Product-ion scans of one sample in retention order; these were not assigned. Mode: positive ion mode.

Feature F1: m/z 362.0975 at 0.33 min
m/z: 85.0294 | h: 16; m/z: 98.9750 | h: 7; m/z: 127.0392 | h: 35; m/z: 145.0486 | h: 22; m/z: 146.0227 | h: 8; m/z: 155.0266 | h: 16; m/z: 158.9974 | h: 18; m/z: 161.0274 | h: 12; m/z: 170.9949 | h: 8; m/z: 177.0079 | h: 13; m/z: 185.0434 | h: 38; m/z: 189.0088 | h: 10; m/z: 191.0400 | h: 41; m/z: 200.0432 | h: 28; m/z: 201.0068 | h: 15; m/z: 203.0522 | h: 100; m/z: 204.0482 | h: 8; m/z: 219.0158 | h: 18; m/z: 237.0287 | h: 9; m/z: 249.0276 | h: 7; m/z: 261.0278 | h: 35; m/z: 279.0392 | h: 31

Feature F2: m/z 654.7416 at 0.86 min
m/z: 127.0379 | h: 16; m/z: 145.0491 | h: 30; m/z: 191.0383 | h: 23; m/z: 218.0616 | h: 15; m/z: 227.0679 | h: 17; m/z: 263.0610 | h: 13; m/z: 344.0886 | h: 12; m/z: 349.0759 | h: 11; m/z: 358.0953 | h: 19; m/z: 363.0602 | h: 10; m/z: 371.0977 | h: 100; m/z: 372.0985 | h: 15; m/z: 381.0697 | h: 11; m/z: 390.0725 | h: 24; m/z: 394.1221 | h: 14; m/z: 407.1256 | h: 41; m/z: 408.0794 | h: 20; m/z: 443.1572 | h: 47; m/z: 443.6533 | h: 18; m/z: 444.1575 | h: 9; m/z: 462.1288 | h: 58; m/z: 463.1303 | h: 12

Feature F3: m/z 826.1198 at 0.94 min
m/z: 146.0605 | h: 1; m/z: 188.0709 | h: 24; m/z: 189.0733 | h: 3; m/z: 205.0974 | h: 14; m/z: 206.1005 | h: 2; m/z: 622.0285 | h: 100; m/z: 623.0310 | h: 13; m/z: 624.0323 | h: 2

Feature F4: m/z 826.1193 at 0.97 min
m/z: 146.0608 | h: 1; m/z: 188.0710 | h: 26; m/z: 189.0743 | h: 4; m/z: 205.0978 | h: 14; m/z: 206.1002 | h: 1; m/z: 540.0054 | h: 1; m/z: 622.0294 | h: 100; m/z: 623.0320 | h: 14; m/z: 624.0328 | h: 2

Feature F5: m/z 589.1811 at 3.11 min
m/z: 261.0265 | h: 5; m/z: 279.0352 | h: 7; m/z: 321.0468 | h: 6; m/z: 325.0968 | h: 5; m/z: 367.1107 | h: 13; m/z: 427.1268 | h: 7; m/z: 529.1566 | h: 5; m/z: 558.0230 | h: 8; m/z: 589.1798 | h: 100

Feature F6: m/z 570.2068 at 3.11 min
m/z: 145.0521 | h: 37; m/z: 209.1163 | h: 100

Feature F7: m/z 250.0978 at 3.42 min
m/z: 167.0633 | h: 13; m/z: 185.0735 | h: 6; m/z: 207.0831 | h: 5; m/z: 208.0953 | h: 5; m/z: 250.0973 | h: 100

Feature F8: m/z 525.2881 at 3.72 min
m/z: 163.0576 | h: 1; m/z: 365.1074 | h: 14; m/z: 366.1120 | h: 1; m/z: 525.2885 | h: 100

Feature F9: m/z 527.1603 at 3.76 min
m/z: 365.1069 | h: 100; m/z: 366.1091 | h: 11; m/z: 525.2881 | h: 9; m/z: 527.1554 | h: 44

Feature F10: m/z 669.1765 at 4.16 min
m/z: 147.0461 | h: 6; m/z: 148.0479 | h: 6; m/z: 540.0020 | h: 5; m/z: 622.0276 | h: 100; m/z: 623.0331 | h: 8; m/z: 669.1778 | h: 43

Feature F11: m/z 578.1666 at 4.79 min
m/z: 106.0295 | h: 5; m/z: 119.0505 | h: 5; m/z: 124.0386 | h: 19; m/z: 147.0443 | h: 100; m/z: 148.0484 | h: 12; m/z: 149.0517 | h: 2; m/z: 166.0502 | h: 17; m/z: 187.0756 | h: 4; m/z: 203.0714 | h: 4; m/z: 213.0549 | h: 3; m/z: 227.0764 | h: 2; m/z: 231.0663 | h: 8; m/z: 232.0666 | h: 2; m/z: 273.0777 | h: 2; m/z: 396.1077 | h: 8; m/z: 397.1102 | h: 4; m/z: 414.1227 | h: 6; m/z: 423.0817 | h: 2

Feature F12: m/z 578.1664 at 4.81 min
m/z: 106.0256 | h: 4; m/z: 119.0481 | h: 4; m/z: 124.0228 | h: 3; m/z: 124.0408 | h: 17; m/z: 147.0434 | h: 100; m/z: 148.0493 | h: 9; m/z: 166.0499 | h: 11; m/z: 184.0746 | h: 9; m/z: 231.0658 | h: 4; m/z: 261.0283 | h: 3; m/z: 396.1078 | h: 5

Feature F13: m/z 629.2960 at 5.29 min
m/z: 86.0972 | h: 8; m/z: 118.0635 | h: 8; m/z: 119.0713 | h: 8; m/z: 120.0799 | h: 84; m/z: 128.1089 | h: 41; m/z: 146.0607 | h: 100; m/z: 156.1008 | h: 21; m/z: 265.0871 | h: 14; m/z: 265.1346 | h: 13; m/z: 282.1109 | h: 39; m/z: 293.1304 | h: 29; m/z: 294.1317 | h: 10; m/z: 299.1379 | h: 14; m/z: 301.1588 | h: 17; m/z: 309.1226 | h: 23; m/z: 327.1335 | h: 10; m/z: 329.1516 | h: 19; m/z: 417.1776 | h: 15; m/z: 418.1887 | h: 8; m/z: 429.1802 | h: 13; m/z: 474.2021 | h: 17; m/z: 629.2977 | h: 9

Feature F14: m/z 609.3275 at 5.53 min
m/z: 86.0972 | h: 13; m/z: 120.0802 | h: 100; m/z: 121.0815 | h: 9; m/z: 142.1227 | h: 26; m/z: 170.1189 | h: 10; m/z: 182.0830 | h: 8; m/z: 202.1228 | h: 13; m/z: 231.0991 | h: 16; m/z: 248.1279 | h: 77; m/z: 249.1299 | h: 13; m/z: 259.1401 | h: 8; m/z: 265.1567 | h: 14; m/z: 281.1873 | h: 25; m/z: 293.1506 | h: 8; m/z: 329.1451 | h: 13; m/z: 367.1277 | h: 8; m/z: 395.1960 | h: 33; m/z: 396.2003 | h: 9; m/z: 412.2251 | h: 17; m/z: 440.2191 | h: 38; m/z: 441.2223 | h: 11; m/z: 609.3318 | h: 28

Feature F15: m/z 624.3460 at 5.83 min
m/z: 393.9718 | h: 2; m/z: 413.9764 | h: 1; m/z: 415.9740 | h: 1; m/z: 455.9876 | h: 2; m/z: 475.9941 | h: 2; m/z: 477.9889 | h: 4; m/z: 540.0063 | h: 10; m/z: 541.0096 | h: 1; m/z: 558.0162 | h: 4; m/z: 622.0292 | h: 100

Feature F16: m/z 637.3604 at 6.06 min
m/z: 86.0973 | h: 26; m/z: 120.0811 | h: 100; m/z: 121.0850 | h: 7; m/z: 170.1530 | h: 19; m/z: 182.0817 | h: 7; m/z: 198.1480 | h: 11; m/z: 202.1228 | h: 15; m/z: 225.1549 | h: 9; m/z: 231.1017 | h: 14; m/z: 231.1485 | h: 8; m/z: 248.1282 | h: 64; m/z: 249.1341 | h: 10; m/z: 265.1538 | h: 22; m/z: 309.2200 | h: 26; m/z: 329.1476 | h: 11; m/z: 395.1959 | h: 39; m/z: 396.1992 | h: 9; m/z: 412.2219 | h: 13; m/z: 423.1988 | h: 6; m/z: 440.2169 | h: 45; m/z: 468.2068 | h: 9; m/z: 637.3621 | h: 23

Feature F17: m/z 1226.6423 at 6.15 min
m/z: 242.1879 | h: 3; m/z: 245.1283 | h: 2; m/z: 261.1233 | h: 3; m/z: 389.2209 | h: 5; m/z: 392.1983 | h: 7; m/z: 447.2065 | h: 5; m/z: 502.3049 | h: 2; m/z: 520.2950 | h: 2; m/z: 539.2699 | h: 6; m/z: 594.2784 | h: 3; m/z: 697.3550 | h: 3; m/z: 707.3574 | h: 2; m/z: 725.3466 | h: 7; m/z: 726.3510 | h: 4; m/z: 838.4320 | h: 6; m/z: 839.4269 | h: 2; m/z: 1098.5536 | h: 4; m/z: 1099.5549 | h: 3; m/z: 1162.6423 | h: 14; m/z: 1163.6525 | h: 8; m/z: 1164.6478 | h: 3; m/z: 1226.6439 | h: 100

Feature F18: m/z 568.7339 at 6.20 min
m/z: 130.0642 | h: 7; m/z: 415.1871 | h: 3; m/z: 417.2060 | h: 3; m/z: 448.2068 | h: 5; m/z: 449.2025 | h: 4; m/z: 449.7269 | h: 7; m/z: 463.6906 | h: 3; m/z: 469.6998 | h: 8; m/z: 470.2075 | h: 7; m/z: 483.7195 | h: 4; m/z: 484.2144 | h: 4; m/z: 490.7452 | h: 4; m/z: 491.2430 | h: 5; m/z: 504.7360 | h: 100; m/z: 505.2372 | h: 60; m/z: 505.7393 | h: 22; m/z: 506.7373 | h: 5; m/z: 536.7332 | h: 47; m/z: 537.2375 | h: 27; m/z: 537.7378 | h: 8; m/z: 561.7405 | h: 5; m/z: 568.7388 | h: 9

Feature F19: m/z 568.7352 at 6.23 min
m/z: 130.0643 | h: 7; m/z: 428.1935 | h: 3; m/z: 449.2168 | h: 4; m/z: 449.7197 | h: 3; m/z: 463.6969 | h: 5; m/z: 469.7007 | h: 6; m/z: 470.1953 | h: 4; m/z: 476.7117 | h: 5; m/z: 483.7126 | h: 3; m/z: 484.2136 | h: 4; m/z: 490.7326 | h: 5; m/z: 491.2302 | h: 3; m/z: 501.7085 | h: 3; m/z: 504.7356 | h: 100; m/z: 505.2365 | h: 56; m/z: 505.7401 | h: 23; m/z: 506.2413 | h: 6; m/z: 527.7334 | h: 4; m/z: 536.7344 | h: 34; m/z: 537.2335 | h: 27; m/z: 537.7398 | h: 10; m/z: 568.7336 | h: 8

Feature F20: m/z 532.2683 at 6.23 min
m/z: 130.0650 | h: 12; m/z: 411.2043 | h: 9; m/z: 411.7017 | h: 3; m/z: 453.7127 | h: 4; m/z: 454.2140 | h: 3; m/z: 461.7316 | h: 4; m/z: 462.2286 | h: 3; m/z: 467.7458 | h: 6; m/z: 468.2469 | h: 3; m/z: 496.2593 | h: 9; m/z: 496.7615 | h: 5; m/z: 501.2547 | h: 6; m/z: 501.7483 | h: 3; m/z: 510.2543 | h: 41; m/z: 510.7571 | h: 24; m/z: 511.2568 | h: 9; m/z: 518.2693 | h: 6; m/z: 518.7724 | h: 6; m/z: 523.2642 | h: 17; m/z: 523.7639 | h: 15; m/z: 524.2700 | h: 5; m/z: 532.2681 | h: 100

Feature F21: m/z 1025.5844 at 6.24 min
m/z: 342.1821 | h: 9; m/z: 359.2094 | h: 2; m/z: 500.2682 | h: 4; m/z: 528.2572 | h: 10; m/z: 529.2621 | h: 4; m/z: 613.3464 | h: 3; m/z: 641.3474 | h: 16; m/z: 642.3492 | h: 6; m/z: 698.3702 | h: 3; m/z: 724.3856 | h: 3; m/z: 742.3938 | h: 6; m/z: 855.4730 | h: 6; m/z: 856.4839 | h: 4; m/z: 894.4872 | h: 3; m/z: 912.4990 | h: 24; m/z: 913.5000 | h: 11; m/z: 914.5041 | h: 5; m/z: 997.5886 | h: 9; m/z: 998.5911 | h: 7; m/z: 1007.5684 | h: 4; m/z: 1008.5732 | h: 3; m/z: 1025.5819 | h: 100

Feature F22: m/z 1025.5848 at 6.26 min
m/z: 342.1842 | h: 15; m/z: 500.2684 | h: 8; m/z: 528.2595 | h: 19; m/z: 585.2686 | h: 4; m/z: 613.3481 | h: 4; m/z: 641.3492 | h: 23; m/z: 742.3990 | h: 8; m/z: 855.4648 | h: 4; m/z: 884.5125 | h: 4; m/z: 894.4948 | h: 5; m/z: 912.4985 | h: 28; m/z: 913.4997 | h: 15; m/z: 913.5634 | h: 5; m/z: 997.5840 | h: 12; m/z: 998.5848 | h: 8; m/z: 1007.5571 | h: 5; m/z: 1025.5833 | h: 100

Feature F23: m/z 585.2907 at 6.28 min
m/z: 482.7528 | h: 6; m/z: 503.7667 | h: 7; m/z: 518.2525 | h: 14; m/z: 518.7538 | h: 6; m/z: 539.7982 | h: 7; m/z: 553.2914 | h: 100; m/z: 553.7928 | h: 73; m/z: 554.2935 | h: 18; m/z: 554.7981 | h: 11; m/z: 558.0157 | h: 12; m/z: 562.7919 | h: 5; m/z: 576.2899 | h: 5; m/z: 585.2915 | h: 29

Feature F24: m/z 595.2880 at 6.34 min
m/z: 95.0851 | h: 5; m/z: 98.9842 | h: 6; m/z: 107.0870 | h: 3; m/z: 109.1027 | h: 6; m/z: 119.0867 | h: 5; m/z: 121.1022 | h: 10; m/z: 135.1190 | h: 5; m/z: 145.0994 | h: 3; m/z: 149.1317 | h: 3; m/z: 155.0088 | h: 15; m/z: 161.1362 | h: 3; m/z: 173.0220 | h: 5; m/z: 187.1502 | h: 4; m/z: 243.2143 | h: 4; m/z: 261.0410 | h: 5; m/z: 261.2170 | h: 6; m/z: 335.0732 | h: 6; m/z: 335.2593 | h: 100; m/z: 336.2632 | h: 26; m/z: 337.2664 | h: 5

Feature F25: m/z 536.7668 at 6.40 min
m/z: 146.9813 | h: 7; m/z: 184.0754 | h: 7; m/z: 335.2531 | h: 10; m/z: 364.1974 | h: 4; m/z: 385.1907 | h: 4; m/z: 417.2335 | h: 4; m/z: 421.2351 | h: 6; m/z: 437.7050 | h: 4; m/z: 448.2408 | h: 4; m/z: 462.2352 | h: 4; m/z: 462.7412 | h: 6; m/z: 463.2401 | h: 5; m/z: 469.7269 | h: 14; m/z: 470.2277 | h: 11; m/z: 481.2338 | h: 8; m/z: 483.7448 | h: 5; m/z: 490.7638 | h: 11; m/z: 504.7653 | h: 100; m/z: 505.2655 | h: 82; m/z: 505.7711 | h: 24; m/z: 506.2797 | h: 6; m/z: 536.7643 | h: 8

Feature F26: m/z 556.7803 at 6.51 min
m/z: 356.1805 | h: 2; m/z: 412.7236 | h: 3; m/z: 413.2242 | h: 2; m/z: 440.2279 | h: 2; m/z: 454.2367 | h: 3; m/z: 454.7419 | h: 2; m/z: 469.2632 | h: 2; m/z: 482.2552 | h: 2; m/z: 489.7424 | h: 3; m/z: 496.7501 | h: 7; m/z: 497.2515 | h: 5; m/z: 503.7573 | h: 3; m/z: 504.2580 | h: 3; m/z: 510.7822 | h: 7; m/z: 511.2813 | h: 4; m/z: 524.7807 | h: 100; m/z: 525.2820 | h: 68; m/z: 525.7838 | h: 22; m/z: 526.2845 | h: 6; m/z: 526.7795 | h: 3; m/z: 548.2768 | h: 2; m/z: 556.7794 | h: 16

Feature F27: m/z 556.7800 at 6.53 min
m/z: 356.1814 | h: 2; m/z: 397.7000 | h: 2; m/z: 412.7218 | h: 4; m/z: 440.2271 | h: 2; m/z: 454.2422 | h: 4; m/z: 475.7321 | h: 2; m/z: 482.7531 | h: 2; m/z: 489.7405 | h: 3; m/z: 490.2426 | h: 2; m/z: 496.7496 | h: 7; m/z: 497.2507 | h: 4; m/z: 503.7569 | h: 4; m/z: 504.2586 | h: 2; m/z: 510.7799 | h: 7; m/z: 511.2859 | h: 5; m/z: 524.7814 | h: 100; m/z: 525.2830 | h: 69; m/z: 525.7839 | h: 25; m/z: 526.2845 | h: 6; m/z: 526.7789 | h: 3; m/z: 527.2792 | h: 2; m/z: 556.7797 | h: 15

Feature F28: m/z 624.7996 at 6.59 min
m/z: 331.9533 | h: 1; m/z: 393.9713 | h: 2; m/z: 413.9766 | h: 1; m/z: 415.9739 | h: 1; m/z: 455.9872 | h: 2; m/z: 475.9940 | h: 2; m/z: 477.9887 | h: 4; m/z: 540.0068 | h: 10; m/z: 541.0096 | h: 1; m/z: 558.0174 | h: 4; m/z: 622.0292 | h: 100; m/z: 623.0322 | h: 17

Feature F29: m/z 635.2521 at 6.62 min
m/z: 377.0851 | h: 3; m/z: 455.1872 | h: 22; m/z: 455.6911 | h: 6; m/z: 456.1876 | h: 4; m/z: 473.1983 | h: 100; m/z: 474.2003 | h: 19; m/z: 475.2009 | h: 5; m/z: 521.7278 | h: 5; m/z: 522.2286 | h: 2; m/z: 572.7006 | h: 2; m/z: 635.2462 | h: 9

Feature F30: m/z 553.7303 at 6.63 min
m/z: 130.0647 | h: 11; m/z: 456.2101 | h: 5; m/z: 456.7080 | h: 3; m/z: 457.2038 | h: 7; m/z: 486.6903 | h: 6; m/z: 487.1947 | h: 4; m/z: 496.7539 | h: 4; m/z: 500.7065 | h: 7; m/z: 501.2097 | h: 4; m/z: 507.7283 | h: 8; m/z: 508.2306 | h: 3; m/z: 508.7294 | h: 3; m/z: 510.7824 | h: 4; m/z: 521.7304 | h: 100; m/z: 522.2326 | h: 66; m/z: 522.7325 | h: 26; m/z: 523.2299 | h: 8; m/z: 523.7301 | h: 4; m/z: 524.7809 | h: 41; m/z: 525.2833 | h: 17; m/z: 525.7816 | h: 6; m/z: 553.7319 | h: 16

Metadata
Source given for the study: food metagenome
Acquired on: maXis
Extract: ethanol
Food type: Flax_seeds
Method: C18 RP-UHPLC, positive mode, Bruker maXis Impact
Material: golden flaxseed
Setting: food
Data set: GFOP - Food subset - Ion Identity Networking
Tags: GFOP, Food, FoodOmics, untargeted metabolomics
